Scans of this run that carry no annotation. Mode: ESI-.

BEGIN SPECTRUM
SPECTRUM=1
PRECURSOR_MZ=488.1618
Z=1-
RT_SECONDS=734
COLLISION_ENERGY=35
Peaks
[144.9947, 218]
[146.0491, 999]
[161.0617, 48]
[178.9608, 249]
[180.0577, 91]
[220.9954, 111]
[280.8764, 440]
[282.0555, 117]
[306.0672, 133]
[341.0113, 717]
[342.0410, 263]
[469.9870, 93]
END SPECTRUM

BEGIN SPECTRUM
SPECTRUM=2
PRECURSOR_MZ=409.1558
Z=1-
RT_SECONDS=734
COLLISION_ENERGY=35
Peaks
[185.9397, 999]
[187.0348, 397]
[194.1667, 474]
[229.0658, 137]
[251.1107, 243]
[258.7489, 293]
[261.9467, 147]
[273.1223, 543]
[289.3011, 241]
[298.1077, 400]
[322.3162, 254]
[325.1179, 376]
[363.3037, 408]
[373.0939, 304]
[379.0108, 409]
[391.1896, 461]
[392.0032, 376]
END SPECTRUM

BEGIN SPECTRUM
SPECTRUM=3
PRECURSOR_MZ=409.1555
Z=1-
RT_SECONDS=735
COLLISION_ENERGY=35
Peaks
[142.9182, 310]
[168.9090, 186]
[183.9748, 839]
[186.2265, 698]
[187.1885, 73]
[187.9985, 229]
[273.0459, 569]
[301.1170, 244]
[319.3701, 250]
[334.9461, 122]
[337.1367, 568]
[349.2545, 307]
[373.0685, 125]
[378.9161, 285]
[390.9945, 999]
END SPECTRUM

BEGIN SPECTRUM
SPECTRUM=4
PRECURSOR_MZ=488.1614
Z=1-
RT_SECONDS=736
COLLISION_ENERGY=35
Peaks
[145.0926, 439]
[145.9717, 903]
[161.1201, 69]
[179.0109, 421]
[180.0850, 43]
[221.0032, 140]
[280.8854, 319]
[281.9973, 122]
[305.9713, 151]
[322.7403, 60]
[340.9944, 999]
[342.1960, 163]
[397.0520, 42]
[398.1293, 76]
END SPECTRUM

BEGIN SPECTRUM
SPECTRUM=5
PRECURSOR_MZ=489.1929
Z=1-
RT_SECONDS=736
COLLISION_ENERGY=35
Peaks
[145.1131, 50]
[146.0412, 50]
[343.1997, 999]
END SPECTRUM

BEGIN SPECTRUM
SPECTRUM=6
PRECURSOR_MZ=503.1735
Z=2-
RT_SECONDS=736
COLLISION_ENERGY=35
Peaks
[161.1353, 105]
[179.0257, 367]
[221.0552, 285]
[232.9933, 146]
[248.9988, 96]
[320.1213, 44]
[321.2001, 61]
[323.0596, 999]
[330.5320, 88]
[339.1693, 140]
[341.2258, 465]
[367.2915, 53]
[383.2164, 90]
[443.3027, 83]
[485.1297, 118]
END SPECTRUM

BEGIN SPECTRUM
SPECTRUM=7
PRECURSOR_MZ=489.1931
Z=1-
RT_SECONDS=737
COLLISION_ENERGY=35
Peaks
[144.9517, 44]
[343.1553, 999]
END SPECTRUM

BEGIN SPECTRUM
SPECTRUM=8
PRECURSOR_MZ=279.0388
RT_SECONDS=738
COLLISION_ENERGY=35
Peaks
[96.8558, 999]
END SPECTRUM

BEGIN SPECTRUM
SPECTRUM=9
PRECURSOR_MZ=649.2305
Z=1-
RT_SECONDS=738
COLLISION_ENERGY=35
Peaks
[503.2648, 999]
[504.3209, 141]
END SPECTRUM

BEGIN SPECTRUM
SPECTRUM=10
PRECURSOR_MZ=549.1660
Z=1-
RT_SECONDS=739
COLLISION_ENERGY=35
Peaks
[323.1586, 407]
[367.0524, 42]
[370.9144, 43]
[503.3422, 999]
END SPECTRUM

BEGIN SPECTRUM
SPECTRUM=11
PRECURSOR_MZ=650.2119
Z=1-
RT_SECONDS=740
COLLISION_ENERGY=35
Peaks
[503.2247, 999]
[504.3224, 84]
END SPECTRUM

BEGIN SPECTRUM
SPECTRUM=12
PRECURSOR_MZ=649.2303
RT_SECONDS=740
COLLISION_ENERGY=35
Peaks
[503.2355, 999]
END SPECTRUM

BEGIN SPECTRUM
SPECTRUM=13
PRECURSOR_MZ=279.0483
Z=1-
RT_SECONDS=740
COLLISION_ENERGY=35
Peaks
[96.9025, 999]
END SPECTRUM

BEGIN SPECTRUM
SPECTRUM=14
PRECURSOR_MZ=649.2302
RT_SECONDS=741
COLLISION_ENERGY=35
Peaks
[503.2161, 999]
END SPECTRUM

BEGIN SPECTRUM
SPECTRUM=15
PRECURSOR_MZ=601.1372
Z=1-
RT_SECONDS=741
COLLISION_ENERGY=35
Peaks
[259.0486, 65]
[323.0460, 46]
[439.1774, 110]
[503.2651, 999]
[583.2901, 157]
END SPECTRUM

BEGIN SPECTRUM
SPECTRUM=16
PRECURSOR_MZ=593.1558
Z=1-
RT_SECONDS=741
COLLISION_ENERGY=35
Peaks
[343.3882, 52]
[431.3857, 129]
[442.9330, 46]
[495.0916, 42]
[503.1784, 999]
[504.2339, 60]
END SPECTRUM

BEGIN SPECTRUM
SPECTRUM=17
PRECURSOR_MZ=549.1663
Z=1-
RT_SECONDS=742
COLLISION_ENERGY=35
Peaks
[281.3382, 286]
[368.2556, 283]
[473.4100, 999]
[504.6514, 164]
END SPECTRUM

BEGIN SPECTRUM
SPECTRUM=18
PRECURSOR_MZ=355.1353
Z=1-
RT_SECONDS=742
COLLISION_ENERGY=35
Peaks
[112.9805, 43]
[130.9709, 42]
[145.1506, 47]
[175.0387, 400]
[192.9498, 425]
[208.9935, 43]
[265.0604, 73]
[337.1703, 999]
END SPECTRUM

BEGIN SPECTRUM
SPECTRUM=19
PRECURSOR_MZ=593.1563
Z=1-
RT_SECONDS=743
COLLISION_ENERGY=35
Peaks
[382.7183, 150]
[397.1169, 48]
[503.2963, 999]
END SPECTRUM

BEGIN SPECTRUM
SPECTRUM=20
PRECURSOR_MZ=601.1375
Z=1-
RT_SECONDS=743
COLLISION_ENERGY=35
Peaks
[259.1462, 58]
[439.1763, 117]
[503.2676, 999]
[583.3329, 238]
END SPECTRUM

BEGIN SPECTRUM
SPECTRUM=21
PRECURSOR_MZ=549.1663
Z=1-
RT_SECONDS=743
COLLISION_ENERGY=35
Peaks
[504.1942, 999]
END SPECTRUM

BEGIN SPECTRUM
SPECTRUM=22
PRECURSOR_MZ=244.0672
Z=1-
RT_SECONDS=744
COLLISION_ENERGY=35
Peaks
[146.0913, 683]
[156.1338, 789]
[170.0881, 464]
[201.0796, 707]
[214.2487, 444]
[225.0396, 458]
[226.0261, 999]
END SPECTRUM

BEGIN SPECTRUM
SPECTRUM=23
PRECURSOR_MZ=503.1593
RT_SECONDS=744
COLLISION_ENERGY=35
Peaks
[160.9070, 45]
[179.0312, 236]
[221.0469, 362]
[249.1233, 206]
[262.9053, 100]
[323.1895, 999]
[341.2620, 118]
END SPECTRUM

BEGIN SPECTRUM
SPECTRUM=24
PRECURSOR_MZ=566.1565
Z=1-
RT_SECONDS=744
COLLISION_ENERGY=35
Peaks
[323.1931, 45]
[404.2354, 58]
[503.2388, 999]
END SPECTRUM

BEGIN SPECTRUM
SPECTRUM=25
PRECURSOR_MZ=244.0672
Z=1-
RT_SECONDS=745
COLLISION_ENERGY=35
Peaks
[145.9566, 999]
[170.1705, 689]
END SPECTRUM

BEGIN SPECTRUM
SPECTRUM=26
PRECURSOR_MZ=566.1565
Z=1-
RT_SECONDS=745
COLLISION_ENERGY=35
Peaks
[404.2798, 107]
[503.2392, 999]
[504.3384, 350]
END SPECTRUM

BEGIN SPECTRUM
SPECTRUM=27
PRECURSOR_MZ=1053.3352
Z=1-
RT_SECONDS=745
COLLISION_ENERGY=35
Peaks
[887.3319, 999]
[989.6123, 642]
END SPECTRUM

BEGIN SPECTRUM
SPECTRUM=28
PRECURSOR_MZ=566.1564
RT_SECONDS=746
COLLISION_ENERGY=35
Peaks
[404.2963, 81]
[503.3167, 999]
END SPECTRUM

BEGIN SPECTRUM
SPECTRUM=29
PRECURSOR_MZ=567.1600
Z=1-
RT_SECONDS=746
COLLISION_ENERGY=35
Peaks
[405.0847, 43]
[503.1968, 381]
[504.2393, 999]
END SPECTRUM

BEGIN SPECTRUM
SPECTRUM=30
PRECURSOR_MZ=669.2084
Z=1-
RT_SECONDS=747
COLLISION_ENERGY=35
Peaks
[352.9799, 57]
[444.1166, 101]
[503.2230, 999]
[504.2461, 233]
END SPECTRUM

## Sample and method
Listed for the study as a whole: Petroselinum crispum, blank sample
Mass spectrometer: LTQ-FT (Thermo Fisher Scientific)
This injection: treatment: cultivation shelf grown; tissue: root; organism: Petroselinum crispum
Data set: LC-MS analysis of parsley
